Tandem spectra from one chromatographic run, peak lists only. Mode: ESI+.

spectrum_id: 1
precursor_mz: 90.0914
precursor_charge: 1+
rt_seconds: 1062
peak_mz: [55.0546,56.0577,70.0654,71.9905,72.0810,73.0839,77.0115,90.0912]
intensity: [93,15,107,19,999,80,15,426]

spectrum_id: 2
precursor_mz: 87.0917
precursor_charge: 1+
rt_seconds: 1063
peak_mz: [53.0390,58.0656,70.0650,87.0918]
intensity: [110,72,999,155]

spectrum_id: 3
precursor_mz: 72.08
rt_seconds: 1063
peak_mz: [55.0547,56.0497,57.0574,72.0810]
intensity: [246,22,131,999]

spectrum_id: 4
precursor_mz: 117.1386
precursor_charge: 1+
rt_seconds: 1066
peak_mz: [55.0543,58.0655,72.0445,72.0810,73.0839,77.0147,100.0764,100.1123]
intensity: [239,380,64,587,105,54,240,999]

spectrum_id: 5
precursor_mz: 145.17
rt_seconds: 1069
peak_mz: [58.0655,62.9293,80.0579,80.9396,81.0703,82.0731,97.0762,100.1127,103.9553,110.0685,121.9666,127.0954]
intensity: [51,999,20,28,18,63,35,33,52,24,990,21]

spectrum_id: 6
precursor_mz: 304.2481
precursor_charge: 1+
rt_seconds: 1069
peak_mz: [53.0028,55.0547,69.0700,71.0491,83.0851,111.1164,199.1685]
intensity: [53,94,731,20,21,999,114]

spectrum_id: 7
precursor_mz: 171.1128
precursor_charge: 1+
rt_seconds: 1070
peak_mz: [55.0546,57.0577,70.0649,72.0444,72.0810,74.9931,79.0224,83.0858,84.0809,89.0707,100.1124,108.0804,111.0921,125.1074,134.9264,154.8185,171.1134]
intensity: [95,54,23,215,103,21,21,23,125,121,50,57,210,999,24,28,890]

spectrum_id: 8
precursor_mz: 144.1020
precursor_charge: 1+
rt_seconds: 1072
peak_mz: [53.0389,55.0179,55.0546,56.0497,67.0544,72.0806,79.0539,80.0491,81.0697,91.0543,98.0601,100.1124,108.0804,109.0646,126.0917,127.0750,144.1013]
intensity: [10,19,10,23,25,53,140,8,401,6,6,5,6,176,162,32,999]

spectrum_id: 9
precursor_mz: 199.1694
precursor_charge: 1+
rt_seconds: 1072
peak_mz: [53.0023,55.0545,56.9651,57.0700,69.0700,83.0858,100.0374,111.1164,171.0881,181.0710,199.1687]
intensity: [91,147,15,17,999,33,15,650,38,22,17]

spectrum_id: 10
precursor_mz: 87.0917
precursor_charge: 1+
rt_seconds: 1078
peak_mz: [53.0389,58.0655,70.0649,87.0918]
intensity: [127,70,999,144]

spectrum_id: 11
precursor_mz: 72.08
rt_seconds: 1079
peak_mz: [53.0389,55.0547,56.0497,57.0578,72.0810]
intensity: [11,248,13,114,999]

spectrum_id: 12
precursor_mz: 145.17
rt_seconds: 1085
peak_mz: [58.0654,62.9294,80.0579,80.9396,82.0730,97.0758,100.1115,103.9552,110.0684,121.9667,127.0940]
intensity: [39,894,17,26,43,38,28,57,17,999,11]

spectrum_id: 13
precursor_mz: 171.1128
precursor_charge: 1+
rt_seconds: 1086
peak_mz: [55.0546,57.0573,70.0654,72.0446,72.0810,84.0809,89.0707,100.1115,108.0804,111.0919,125.1075,161.9631,171.1131]
intensity: [32,108,32,250,100,46,103,34,103,186,999,26,805]

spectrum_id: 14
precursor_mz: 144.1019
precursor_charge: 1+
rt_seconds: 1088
peak_mz: [53.0389,55.0179,55.0543,56.0498,67.0544,72.0806,79.0539,80.0498,81.0697,91.0543,98.0602,100.1115,108.0805,109.0646,126.0917,127.0751,144.1014]
intensity: [11,18,6,18,22,70,146,5,385,10,18,9,11,183,163,31,999]

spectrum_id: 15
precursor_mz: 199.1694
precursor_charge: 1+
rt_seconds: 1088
peak_mz: [53.0027,55.0547,57.0700,62.0546,69.0700,74.0970,80.9935,83.0858,111.1165,158.1531]
intensity: [79,124,15,15,999,14,14,67,723,26]

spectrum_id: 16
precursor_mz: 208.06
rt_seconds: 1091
peak_mz: [53.0027,65.0387,79.0545,84.9602,93.0334,106.0650,115.0753,121.0280,133.0044,134.0596,162.0548,162.9965,208.0610]
intensity: [37,70,41,42,60,49,41,293,41,96,999,45,537]

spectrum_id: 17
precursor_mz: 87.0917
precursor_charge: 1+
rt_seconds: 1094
peak_mz: [53.0390,58.0656,70.0650,87.0919]
intensity: [110,61,999,155]

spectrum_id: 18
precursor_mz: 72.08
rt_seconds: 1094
peak_mz: [53.0389,55.0547,56.0497,57.0574,72.0810]
intensity: [6,227,24,127,999]

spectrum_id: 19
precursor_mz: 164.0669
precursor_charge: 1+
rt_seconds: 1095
peak_mz: [58.0655,77.0083,82.0138,88.8662,91.0544,100.0242,108.0805,118.0349,123.0408,136.0755,141.0513]
intensity: [14,12,32,11,17,999,25,610,91,152,63]

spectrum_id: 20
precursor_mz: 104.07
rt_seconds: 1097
peak_mz: [58.0655,60.0809,62.9819,78.9785,104.0712]
intensity: [917,999,172,163,323]

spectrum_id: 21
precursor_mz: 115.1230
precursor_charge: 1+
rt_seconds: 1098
peak_mz: [55.0544,56.0498,57.0575,58.0655,70.0649,72.0805,74.0965,98.0961,115.1230]
intensity: [388,15,74,14,10,999,194,63,58]

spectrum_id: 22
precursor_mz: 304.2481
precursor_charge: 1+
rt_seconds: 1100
peak_mz: [53.0024,55.0544,69.0700,71.0492,83.0858,111.1164,199.1687]
intensity: [50,106,738,20,19,999,124]

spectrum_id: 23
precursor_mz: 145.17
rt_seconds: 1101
peak_mz: [58.0652,62.9294,72.0805,80.9396,82.0730,97.0757,100.1118,103.9554,121.9655]
intensity: [39,984,22,33,33,33,53,52,999]

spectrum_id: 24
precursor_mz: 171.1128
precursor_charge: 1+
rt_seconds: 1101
peak_mz: [54.9483,55.0543,57.0574,72.0441,72.0805,83.0851,84.0810,89.0707,100.0138,100.1116,108.0805,111.0922,125.1077,126.0917,140.8656,154.0868,171.1135]
intensity: [19,49,52,163,113,34,28,54,21,47,135,190,999,22,21,31,827]

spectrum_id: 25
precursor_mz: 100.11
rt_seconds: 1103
peak_mz: [55.0544,70.0649,72.0811,83.0851,100.1125]
intensity: [387,30,315,72,999]

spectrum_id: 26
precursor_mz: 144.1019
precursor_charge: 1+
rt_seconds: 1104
peak_mz: [53.0389,55.0183,55.0543,56.0498,58.0651,67.0544,72.0806,79.0539,81.0697,91.0543,98.0601,98.0961,100.1125,101.1157,108.0805,109.0646,126.0917,127.0751,144.1013]
intensity: [21,7,17,21,6,26,77,151,351,7,17,7,10,8,10,167,162,29,999]

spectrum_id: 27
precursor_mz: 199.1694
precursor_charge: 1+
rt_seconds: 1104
peak_mz: [53.0028,55.0544,67.0544,69.0700,71.0492,74.0964,83.0851,111.1164,115.9384,156.0649,158.1550,163.0557,181.0711]
intensity: [144,180,18,999,19,21,19,746,15,26,23,17,23]

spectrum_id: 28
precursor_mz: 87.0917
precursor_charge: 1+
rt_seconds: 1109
peak_mz: [53.0389,58.0656,70.0650,87.0919]
intensity: [143,59,999,157]

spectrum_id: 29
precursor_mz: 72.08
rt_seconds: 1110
peak_mz: [53.0389,55.0547,56.0497,57.0578,72.0810]
intensity: [8,240,21,110,999]

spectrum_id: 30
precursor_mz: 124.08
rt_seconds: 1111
peak_mz: [80.0497,83.0600,107.0730,124.0762]
intensity: [579,69,240,999]

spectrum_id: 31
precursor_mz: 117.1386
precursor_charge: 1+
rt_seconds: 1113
peak_mz: [55.0547,58.0655,72.0445,72.0811,74.0964,100.1124]
intensity: [94,435,74,493,118,999]

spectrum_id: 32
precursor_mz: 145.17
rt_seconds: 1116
peak_mz: [58.0655,62.9294,80.9396,82.0730,97.0757,100.1125,103.9551,121.9666]
intensity: [51,999,13,14,42,43,65,987]

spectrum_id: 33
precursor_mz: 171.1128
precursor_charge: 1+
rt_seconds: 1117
peak_mz: [55.0546,57.0573,70.0655,72.0444,72.0810,82.0779,83.0858,84.0809,88.8995,89.0707,100.1124,108.0804,111.0917,125.1076,146.1541,154.0867,171.1131]
intensity: [111,119,34,234,138,24,45,61,25,65,39,99,189,976,25,34,999]

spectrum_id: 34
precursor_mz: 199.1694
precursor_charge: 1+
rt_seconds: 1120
peak_mz: [53.0024,55.0544,56.9651,68.9215,69.0701,71.0492,83.0858,111.1164,135.0067,156.0648,158.1530,171.0881,195.7892]
intensity: [99,126,16,10,999,16,44,664,13,23,26,26,16]

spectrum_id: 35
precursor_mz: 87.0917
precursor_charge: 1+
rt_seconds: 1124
peak_mz: [53.0389,58.0655,70.0655,87.0919]
intensity: [135,66,999,159]

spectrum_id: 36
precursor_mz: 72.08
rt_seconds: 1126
peak_mz: [53.0389,55.0547,56.0497,56.9650,57.0578,72.0810]
intensity: [7,255,8,5,132,999]

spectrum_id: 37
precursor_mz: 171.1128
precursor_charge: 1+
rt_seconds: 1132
peak_mz: [55.0543,57.0573,58.0655,70.0649,72.0446,72.0804,84.0809,89.0707,100.1124,108.0804,110.0849,111.0919,113.1069,125.1077,171.1133]
intensity: [116,44,32,30,239,108,156,132,39,116,32,161,28,929,999]

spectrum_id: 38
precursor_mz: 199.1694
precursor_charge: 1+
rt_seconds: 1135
peak_mz: [53.0025,55.0544,57.0704,69.0701,71.0492,83.0851,111.1165,135.0082,171.0881,181.0711]
intensity: [105,157,13,999,27,34,741,17,64,16]

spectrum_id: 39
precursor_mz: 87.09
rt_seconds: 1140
peak_mz: [53.0390,58.0656,70.0649,87.0919]
intensity: [127,69,999,153]

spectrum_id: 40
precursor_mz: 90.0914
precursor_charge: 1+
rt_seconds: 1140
peak_mz: [55.0545,56.0498,56.0577,57.0573,70.0649,72.0806,73.0649,73.0839,90.0913]
intensity: [201,14,22,28,108,999,24,103,421]

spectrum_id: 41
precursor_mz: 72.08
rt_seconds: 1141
peak_mz: [55.0547,56.0497,57.0578,72.0810]
intensity: [207,11,109,999]

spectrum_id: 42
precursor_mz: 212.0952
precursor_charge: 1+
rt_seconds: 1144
peak_mz: [53.0023,58.0652,59.0495,70.0654,72.0806,88.0755,90.0914,123.0109,141.0210,168.0679,212.0959]
intensity: [17,145,31,8,113,39,77,126,6,42,999]

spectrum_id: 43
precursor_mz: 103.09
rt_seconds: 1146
peak_mz: [58.0655,62.0601,86.0598]
intensity: [34,184,999]

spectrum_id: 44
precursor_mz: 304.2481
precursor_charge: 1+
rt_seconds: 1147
peak_mz: [53.0024,55.0547,69.0700,71.0492,83.0858,111.1164,199.1686]
intensity: [44,103,728,24,27,999,133]

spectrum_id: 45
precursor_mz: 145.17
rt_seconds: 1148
peak_mz: [58.0655,62.9294,80.9396,85.0762,97.0757,100.1125,103.9555,121.9667]
intensity: [44,999,15,11,42,37,52,963]

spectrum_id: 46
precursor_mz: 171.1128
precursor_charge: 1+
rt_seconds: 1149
peak_mz: [55.0547,57.0573,58.0651,72.0445,72.0810,83.0851,84.0810,89.0707,91.9191,100.1125,108.0805,111.0919,125.1077,154.0867,171.1134]
intensity: [41,47,22,213,59,38,92,57,24,28,99,139,999,40,662]

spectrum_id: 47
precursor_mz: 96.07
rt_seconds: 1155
peak_mz: [55.0453,78.0337,79.0544,81.0481,85.8804,96.0719]
intensity: [13,20,14,18,15,999]

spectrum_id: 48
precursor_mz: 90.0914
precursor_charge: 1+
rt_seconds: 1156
peak_mz: [55.0548,56.0577,57.0573,70.0649,72.0805,73.0643,73.0839,90.0913]
intensity: [197,19,68,108,999,63,29,407]

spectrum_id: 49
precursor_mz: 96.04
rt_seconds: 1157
peak_mz: [81.0481,81.0571]
intensity: [996,999]

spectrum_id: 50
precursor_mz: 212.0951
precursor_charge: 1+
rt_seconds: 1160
peak_mz: [53.0023,58.0652,59.0493,70.0649,72.0806,88.0756,90.0914,123.0109,141.0226,168.0683,212.0959]
intensity: [22,141,27,6,111,33,82,129,7,42,999]

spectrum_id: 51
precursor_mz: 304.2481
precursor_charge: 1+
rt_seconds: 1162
peak_mz: [53.0024,55.0544,67.0544,69.0700,71.0492,83.0851,111.1164,199.1688]
intensity: [61,109,20,771,12,25,999,140]

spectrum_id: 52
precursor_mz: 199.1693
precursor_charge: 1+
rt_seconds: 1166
peak_mz: [53.0022,53.0388,55.0544,56.9650,57.0700,69.0700,90.0506,111.1164,119.8993,139.9140,158.1529,171.0879]
intensity: [79,16,147,19,15,999,14,732,15,14,20,29]

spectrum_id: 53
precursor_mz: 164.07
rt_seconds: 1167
peak_mz: [82.0137,93.0571,100.0241,108.0804,118.0347,123.0399,136.0750,141.0511,146.0602,164.0714]
intensity: [59,15,999,16,687,121,211,81,20,162]

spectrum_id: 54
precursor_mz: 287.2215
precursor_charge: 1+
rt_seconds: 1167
peak_mz: [53.0026,55.0543,68.0938,69.0700,78.9199,83.0858,111.1164,199.1713]
intensity: [32,146,24,999,26,32,681,32]

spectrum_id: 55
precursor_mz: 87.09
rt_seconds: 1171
peak_mz: [53.0390,58.0656,70.0650,87.0918]
intensity: [123,69,999,171]

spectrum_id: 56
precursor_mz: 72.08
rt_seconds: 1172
peak_mz: [55.0547,56.0497,57.0575,72.0810]
intensity: [203,14,103,999]

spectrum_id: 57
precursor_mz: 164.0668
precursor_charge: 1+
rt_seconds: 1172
peak_mz: [58.9982,77.0083,82.0138,91.0543,93.0572,100.0241,108.0815,118.0348,123.0402,136.0750,141.0511]
intensity: [13,13,66,21,19,999,64,626,112,137,114]

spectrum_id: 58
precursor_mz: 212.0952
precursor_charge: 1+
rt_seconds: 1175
peak_mz: [53.0023,58.0652,59.0495,70.0649,72.0806,88.0754,90.0914,123.0110,141.0210,168.0685,212.0959]
intensity: [19,174,24,22,121,29,93,129,16,44,999]

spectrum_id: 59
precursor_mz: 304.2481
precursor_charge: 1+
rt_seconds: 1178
peak_mz: [53.0024,55.0544,69.0700,71.0492,83.0851,111.1164,199.1684]
intensity: [50,115,700,23,18,999,120]

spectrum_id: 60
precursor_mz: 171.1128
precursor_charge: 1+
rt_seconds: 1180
peak_mz: [55.0543,57.0573,72.0447,72.0810,83.0851,84.0810,84.8815,89.0707,108.0805,111.0920,125.1077,126.0916,154.0867,171.1136]
intensity: [90,57,191,55,34,31,24,109,58,128,999,28,35,745]

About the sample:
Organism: Homo sapiens
Instrument: Q Exactive
Sample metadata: method: pHILIC, Q Exactive, positive mode MS/MS; clinical group: resistant hypertension patients; extract: chloroform/methanol/water (1:3:1); smoking: NonSmoker; material: urine
Project: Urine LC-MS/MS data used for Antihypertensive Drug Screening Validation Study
